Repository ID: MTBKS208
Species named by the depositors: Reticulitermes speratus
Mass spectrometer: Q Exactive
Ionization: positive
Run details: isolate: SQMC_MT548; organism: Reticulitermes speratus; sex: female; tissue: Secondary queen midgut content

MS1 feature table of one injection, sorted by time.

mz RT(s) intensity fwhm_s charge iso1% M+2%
278.248 788 3.7e4 9 - - -
285.221 788 2.9e4 12 - - -
430.244 788 2.6e4 21 - - -
300.024 788 2.3e4 41 - - -
468.389 791 6.6e4 9 - - -
615.487 791 2.5e4 15 - - -
414.358 792 3.2e4 12 - - -
304.192 792 2.6e4 40 - - -
740.465 794 3.7e4 31 - - -
274.018 794 2.7e4 120 - - -
292.028 794 2.6e4 199 - - -
304.303 794 2.4e4 63 - - -
386.221 796 3.6e4 10 - - -
480.234 796 3.6e4 49 - - -
352.321 796 3.1e4 18 - - -
342.963 796 2.5e4 14 - - -
377.018 798 2.3e4 60 - - -
960.597 800 2.4e4 20 - - -
424.363 801 4.6e4 12 - - -
350.305 801 3.8e4 7 - - -
474.136 801 3.4e4 52 - - -
480.157 803 8.9e4 12 1 45 -
463.131 803 5.7e4 10 - - -
354.337 803 3.8e4 10 - - -
297.082 803 3.3e4 20 - - -
304.307 803 2.6e4 38 - - -
261.960 805 2.2e4 15 - - -
380.337 810 6.0e4 12 - - -
376.319 810 3.1e4 8 - - -
350.982 811 6.2e4 42 - - -
513.843 811 2.8e4 38 - - -
761.221 811 2.6e4 25 - - -
545.869 811 2.5e4 12 - - -
382.838 813 2.3e4 12 - - -
262.069 813 2.3e4 21 - - -
544.338 817 5.9e4 12 - - -
401.764 817 3.3e4 34 - - -
571.461 817 2.4e4 33 - - -
746.563 818 4.4e4 24 - - -
277.910 818 2.2e4 98 - - -
